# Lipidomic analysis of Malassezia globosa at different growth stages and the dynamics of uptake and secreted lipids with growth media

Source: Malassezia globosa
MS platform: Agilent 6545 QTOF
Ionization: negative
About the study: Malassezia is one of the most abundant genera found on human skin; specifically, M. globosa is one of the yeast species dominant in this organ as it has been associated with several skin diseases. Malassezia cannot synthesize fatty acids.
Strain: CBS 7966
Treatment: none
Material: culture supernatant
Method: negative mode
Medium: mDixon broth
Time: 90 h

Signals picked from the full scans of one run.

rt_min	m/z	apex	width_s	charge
7.44	186.007	1.6e3	7	-
7.44	147.008	1.5e3	5	-
7.44	175.021	1.3e3	5	-
7.44	161.006	1.0e3	9	-
7.45	488.315	1.4e3	5	-
7.46	187.004	1.8e3	6	-
7.46	248.025	1.6e3	8	-
7.46	176.020	1.0e3	7	-
7.46	982.990	2.1e3	8	-
7.46	235.023	1.0e3	11	-
7.47	514.325	1.5e3	9	-
7.47	232.013	1.4e3	7	-
7.47	245.029	1.0e3	8	-
7.47	128.998	9.8e2	5	-
7.48	515.323	1.8e3	9	-
7.48	201.023	1.8e3	10	-
7.48	488.312	1.7e3	8	-
7.49	233.009	1.8e3	6	-
7.49	174.024	1.3e3	2	-
7.50	220.028	1.1e3	3	-
7.50	177.017	1.1e3	4	-
7.50	116.026	1.5e3	6	-
7.53	313.219	1.3e3	3	-
7.53	461.330	1.1e3	2	-
7.53	456.265	1.0e3	5	-
7.53	282.285	2.2e3	4	-
7.53	327.255	1.8e3	3	-
7.53	484.276	1.8e3	6	-
7.53	489.279	1.3e3	5	-
7.54	265.149	2.4e3	3	-
7.54	442.268	1.6e3	5	-
7.54	327.292	1.3e3	4	-
7.54	565.380	1.3e3	4	-
7.54	463.327	1.1e3	2	-
7.54	297.048	1.1e3	4	-
7.54	299.027	1.1e3	4	-
7.54	418.326	1.1e3	5	1
7.54	409.279	2.2e3	3	1
7.54	421.228	1.8e3	3	-
7.54	443.301	1.7e3	2	-
7.54	451.294	1.6e3	5	-
7.54	399.258	1.4e3	3	-
7.54	635.510	1.3e3	3	-
7.54	119.025	1.0e3	2	-
7.54	676.522	1.0e3	2	-
7.54	678.520	9.9e2	2	-
7.54	721.524	9.4e2	2	-
7.55	337.206	2.2e3	3	1
7.55	349.237	2.1e3	3	1
7.55	412.258	2.1e3	2	-
7.55	415.269	1.7e3	3	-
7.55	649.506	1.7e3	2	1
7.55	275.170	1.2e3	1	-
7.55	677.520	1.2e3	2	-
7.55	669.580	1.2e3	4	-
7.55	381.234	1.1e3	3	-
7.55	439.273	1.1e3	5	-
7.55	457.261	1.0e3	7	-
7.55	481.334	1.0e3	4	1
7.55	585.488	9.9e2	2	-
7.55	297.154	1.7e3	3	-
7.55	309.175	1.6e3	3	-
7.55	395.263	1.6e3	3	-
7.55	465.341	1.3e3	3	-
7.55	483.279	1.2e3	4	-
7.55	149.009	1.1e3	4	-
7.55	414.272	1.1e3	4	-
7.55	458.300	1.1e3	4	-
7.55	381.174	1.0e3	4	-
7.55	369.263	9.4e2	4	-
7.56	410.329	1.5e3	5	-
7.56	750.532	1.3e3	3	-
7.56	109.041	1.5e3	2	-
7.56	139.007	1.3e3	6	-
7.56	415.323	1.3e3	4	-
7.56	416.326	1.3e3	4	-
7.56	236.106	1.0e3	2	-
7.56	240.060	9.5e2	5	-
7.58	485.274	2.0e3	6	1
7.58	457.300	1.8e3	6	-
7.59	469.261	1.3e3	3	-
7.59	468.265	1.0e3	7	-
7.59	105.017	2.1e3	8	-
7.59	700.519	1.2e3	4	1
7.60	115.921	1.5e3	11	-
7.62	221.024	1.0e3	3	-
7.64	113.003	1.5e3	8	-
7.64	159.022	1.0e3	4	-
7.65	233.029	1.1e3	3	-
7.65	221.026	9.5e2	8	-
7.67	146.012	1.8e3	4	-
7.67	156.014	1.1e3	6	-
7.69	170.833	1.9e3	23	-
7.71	119.025	9.6e2	6	-
7.73	104.020	1.4e3	3	-
7.74	248.025	1.9e3	9	-
7.74	247.025	1.6e3	15	-
7.74	284.269	1.2e3	8	-
7.75	132.014	1.6e3	15	-
7.75	109.041	1.1e3	4	-
7.76	176.020	1.0e3	5	-
7.77	269.250	1.1e3	5	-
7.78	202.999	1.0e3	4	-
7.79	174.828	1.2e3	4	-
7.80	221.024	1.0e3	3	-
7.81	559.236	1.5e3	3	-
7.81	561.234	1.4e3	3	-
7.81	498.311	1.0e3	4	-
7.82	457.300	1.3e3	4	-
7.82	128.998	1.0e3	8	-
7.83	499.310	1.1e3	6	-
7.84	725.643	1.4e3	18	-
7.85	245.029	1.4e3	2	-
7.85	231.012	9.6e2	8	-
7.86	182.988	1.9e3	6	-
7.87	762.603	1.0e3	15	1
7.87	191.016	1.6e3	3	-
7.87	159.022	1.1e3	6	-
7.88	218.031	1.7e3	6	-
7.90	136.863	1.3e3	4	-
7.90	747.619	1.2e3	21	-
7.91	105.017	1.7e3	2	-
7.92	220.027	1.5e3	3	-
7.92	234.026	1.3e3	1	-
7.92	262.039	9.5e2	9	-
7.93	123.902	1.8e3	5	-
7.95	190.019	1.2e3	8	-
7.95	605.409	1.2e3	3	1
7.96	112.007	1.7e3	1	-
7.96	585.253	1.0e3	3	-
7.97	269.250	1.5e3	3	-
7.98	246.027	1.5e3	11	-
7.98	143.901	1.4e3	12	-
8.01	247.025	1.4e3	4	-
8.01	710.154	9.7e2	19	-
8.04	201.022	2.1e3	9	-
8.04	249.021	1.9e3	9	-
8.04	168.836	1.3e3	4	-
8.05	173.010	1.0e3	4	-
8.06	174.024	1.4e3	9	-
8.06	161.005	9.4e2	14	-
8.07	104.021	1.0e3	7	-
8.08	206.014	9.5e2	7	-
8.09	231.012	1.0e3	2	-
8.10	284.267	9.5e2	6	-
8.10	235.023	1.1e3	2	-
8.11	156.014	1.3e3	5	-
8.12	245.029	1.3e3	3	-
8.14	262.039	9.5e2	3	-
8.15	177.002	1.1e3	9	-
8.17	143.901	1.5e3	2	-
8.19	147.009	2.0e3	12	-
8.19	128.999	1.1e3	8	-
8.21	107.025	1.4e3	2	-
8.21	233.009	2.3e3	6	-
8.21	709.153	1.1e3	20	-
8.24	119.026	1.1e3	3	-
8.25	104.997	1.8e3	5	-
8.25	169.834	1.0e3	3	-
8.25	175.021	1.6e3	5	-
8.26	103.001	1.7e3	1	-
8.28	770.522	1.0e3	3	-
8.28	217.035	9.8e2	19	-
8.28	218.929	9.4e2	8	-
8.29	232.013	2.5e3	10	-
8.29	173.011	9.8e2	13	-
8.30	531.318	1.5e3	15	1
8.30	148.008	1.1e3	3	-
8.31	219.029	1.8e3	7	-
8.32	192.014	1.0e3	3	-
8.33	187.004	2.5e3	11	-
8.33	231.012	1.2e3	20	-
8.33	247.025	1.4e3	24	-
8.33	983.993	1.0e3	33	-
8.33	160.009	9.5e2	7	-
8.36	708.523	1.6e3	4	1
8.36	207.011	1.1e3	12	-
8.36	125.900	1.6e3	3	-
8.37	149.004	1.5e3	5	-
8.38	221.025	1.1e3	13	-
8.39	139.007	1.3e3	3	-
8.42	234.026	1.1e3	4	-
8.43	186.007	2.0e3	7	-
8.45	230.015	9.4e2	5	-
8.46	109.041	1.4e3	3	-
8.52	206.014	1.3e3	14	-
8.53	129.021	1.8e3	7	-
8.54	177.002	9.8e2	6	-
8.55	293.179	1.2e3	3	-
8.57	112.007	1.2e3	2	-
8.59	246.027	1.4e3	6	-
8.60	220.028	9.7e2	16	-
8.61	191.016	1.5e3	2	-
8.61	161.013	1.0e3	2	-
8.65	159.022	9.6e2	2	-
8.66	471.277	1.8e3	6	1
8.66	470.281	1.4e3	5	-
8.67	442.285	2.5e3	4	-
8.67	445.280	1.1e3	5	-
8.67	223.028	1.5e3	4	-
8.67	480.361	1.1e3	5	-
8.68	459.277	1.5e3	5	-
8.68	460.330	1.2e3	4	-
8.68	107.025	1.1e3	13	-
8.68	297.048	1.0e3	2	-
8.68	239.061	2.4e3	3	-
8.68	313.079	1.8e3	3	-
8.68	465.343	1.3e3	4	-
8.69	479.359	2.5e3	3	-
8.69	459.328	1.9e3	4	-
8.69	139.007	1.3e3	5	-
8.69	415.270	1.3e3	4	-
8.69	458.281	1.0e3	6	-
8.69	505.332	9.9e2	5	-
8.70	485.296	1.1e3	4	-
8.70	104.021	1.1e3	3	-
8.71	159.021	9.8e2	3	-
8.72	175.021	2.0e3	5	-
8.72	443.349	1.1e3	6	-
8.73	247.023	1.3e3	5	-
8.73	116.026	1.1e3	2	-
8.73	148.008	9.7e2	7	-
8.74	174.007	2.3e3	8	-
8.75	274.021	1.1e3	3	-
8.75	230.014	1.0e3	7	-
8.75	207.010	9.8e2	3	-
8.76	219.012	9.4e2	4	-
8.76	136.863	1.2e3	2	-
8.76	134.895	9.6e2	4	-
8.77	235.023	1.1e3	4	-
8.78	233.009	2.0e3	9	-
8.78	234.026	1.5e3	5	-
8.79	206.015	1.3e3	2	-
8.79	235.022	1.1e3	2	-
8.80	734.538	1.6e3	4	1
8.80	149.005	1.3e3	2	-
8.81	201.023	1.9e3	8	-
8.81	218.032	1.4e3	4	-
8.82	125.899	1.6e3	12	-
8.82	156.015	1.2e3	9	-
8.83	710.537	1.4e3	4	1
8.83	684.522	1.3e3	4	1
8.84	309.282	2.5e3	4	-
8.84	645.511	1.5e3	4	1
8.85	293.179	1.7e3	6	-
8.85	239.060	1.5e3	5	-
8.85	416.327	1.2e3	4	-
8.86	451.293	1.5e3	6	1
8.86	223.029	1.8e3	4	-
8.87	339.201	2.2e3	7	-
8.87	109.041	1.4e3	7	-
8.87	265.149	1.1e3	7	-
8.87	311.170	2.2e3	5	-
8.88	465.343	9.7e2	3	-
8.88	337.206	9.7e2	5	-
8.88	313.079	2.1e3	3	1
8.88	461.331	9.6e2	7	-
8.89	489.317	9.6e2	18	-
8.89	459.328	1.2e3	6	-
8.90	105.017	1.5e3	2	-
8.90	415.322	1.2e3	5	-
8.91	132.923	1.6e3	6	-
8.91	173.008	1.1e3	2	-
8.92	516.326	1.2e3	5	-
8.92	559.329	1.1e3	8	-
8.93	115.921	2.1e3	5	-
8.93	513.328	9.8e2	12	-
8.93	247.023	1.3e3	5	-
8.94	159.024	1.1e3	4	-
8.95	173.010	1.1e3	3	-
8.95	489.313	1.0e3	9	-
8.96	148.008	1.1e3	2	-
8.97	530.322	1.1e3	7	-
8.99	247.062	1.2e3	4	-
9.00	489.320	1.1e3	3	-
9.01	218.031	2.0e3	3	-
9.02	247.025	1.7e3	7	-
9.02	234.027	1.4e3	2	-
9.03	479.357	9.6e2	4	-
9.04	143.901	1.7e3	5	-
9.04	429.285	1.1e3	7	-
9.05	186.007	2.1e3	13	-
9.06	206.014	1.0e3	8	-
9.06	235.023	1.2e3	2	-
9.07	231.013	1.2e3	17	-
9.07	176.005	1.2e3	3	-
9.07	247.027	9.6e2	4	-
9.08	128.999	1.0e3	8	-
9.08	129.021	1.9e3	12	-
9.09	176.020	1.0e3	6	-
9.10	218.928	1.2e3	5	-
9.11	489.320	1.3e3	5	-
9.12	128.002	1.0e3	4	-
9.13	172.830	1.6e3	5	-
9.13	311.296	1.4e3	3	-
9.13	190.019	1.2e3	5	-
9.18	149.004	1.3e3	6	-
9.18	915.601	1.3e3	5	1
9.19	146.012	1.6e3	3	-
9.19	247.024	1.5e3	7	-
9.20	230.015	1.5e3	3	-
9.22	104.997	1.2e3	4	-
9.22	737.184	1.0e3	12	-
9.24	231.012	9.6e2	3	-
9.26	129.021	2.0e3	10	-
9.26	785.172	1.1e3	12	-
9.26	783.171	1.9e3	14	-
9.27	128.998	1.3e3	3	-
9.28	245.029	1.0e3	6	-
9.28	132.015	1.0e3	2	-
9.29	784.172	1.6e3	9	-
9.29	231.014	1.1e3	2	-
9.29	489.320	9.5e2	5	-
9.30	113.003	1.6e3	3	-
9.30	221.024	1.1e3	3	-
9.30	163.003	1.0e3	4	-
9.30	457.299	9.8e2	15	-
9.30	489.315	9.5e2	14	-
9.32	201.023	2.4e3	12	-
9.32	247.025	1.2e3	3	-
9.32	231.011	9.6e2	2	-
9.32	782.174	9.8e2	6	-
9.34	669.511	1.1e3	5	-
9.35	983.992	1.1e3	6	-
9.36	247.026	1.5e3	5	-
9.36	245.031	1.0e3	6	-
9.37	206.015	1.3e3	3	-
9.37	429.286	1.7e3	10	-
9.37	235.022	1.0e3	3	-
9.38	191.016	1.7e3	10	-
9.40	219.029	1.7e3	6	-
9.40	119.025	9.5e2	3	-
9.42	112.007	1.1e3	4	-
9.42	207.010	1.3e3	11	-
9.43	206.015	9.7e2	8	-
9.45	107.025	1.2e3	3	-
9.46	109.041	9.8e2	9	-
9.47	103.002	1.7e3	3	-
9.47	275.018	9.8e2	4	-
9.48	230.014	1.3e3	2	-
9.53	115.921	1.8e3	5	-
9.53	220.027	1.0e3	6	-
9.54	231.012	1.0e3	6	-
9.55	132.013	1.8e3	8	-
9.56	149.004	1.2e3	2	-
9.58	159.022	9.9e2	5	-
9.58	245.030	1.0e3	5	-
9.59	246.027	1.4e3	12	-
9.62	116.026	1.3e3	6	-
9.64	231.012	1.3e3	5	-
9.67	239.060	1.1e3	5	-
9.69	165.041	1.0e3	11	-
9.70	112.006	1.3e3	5	-
9.72	143.902	1.8e3	2	-
9.73	712.554	2.6e3	4	1
9.73	116.026	1.4e3	3	-
9.74	247.025	1.5e3	8	-
9.75	207.011	1.3e3	7	-
9.76	189.023	9.8e2	2	-
9.77	247.061	1.2e3	8	-
9.78	104.001	1.1e3	10	-
9.79	156.014	1.1e3	6	-
9.80	132.021	1.1e3	6	-
9.81	245.029	9.6e2	11	-
9.81	231.012	1.2e3	7	-
9.87	230.014	9.8e2	7	-
9.90	160.009	1.2e3	2	-
9.90	109.041	1.1e3	10	-
9.91	221.025	1.0e3	2	-
9.93	293.179	9.4e2	14	-
9.93	754.527	9.5e2	4	1
9.95	139.007	1.4e3	5	-
9.95	311.170	1.8e3	10	-
9.96	172.831	1.4e3	3	-
9.97	274.020	1.0e3	3	-
9.98	233.029	1.0e3	6	-
9.99	219.029	2.2e3	2	-
10.00	136.863	1.1e3	3	-
10.03	263.036	9.6e2	11	-
10.04	177.016	1.1e3	5	-
10.05	128.998	1.6e3	2	-
10.05	231.013	1.0e3	8	-
10.06	173.010	1.3e3	9	-
10.06	159.020	1.1e3	3	-
10.08	513.329	1.1e3	9	-
10.08	219.011	9.5e2	5	-
10.08	163.004	9.3e2	4	-
10.11	489.316	1.4e3	6	-
10.11	176.020	1.2e3	4	-
10.12	255.234	1.3e3	5	-
10.12	532.318	9.6e2	4	-
10.13	275.019	1.0e3	4	-
10.13	517.326	9.6e2	6	-
10.13	104.997	1.5e3	4	-
10.14	161.004	1.6e3	7	-
10.14	112.007	1.3e3	2	-
10.15	647.519	1.2e3	3	-
10.16	132.013	1.8e3	5	-
10.16	105.017	1.6e3	15	-
10.16	234.026	1.5e3	4	-
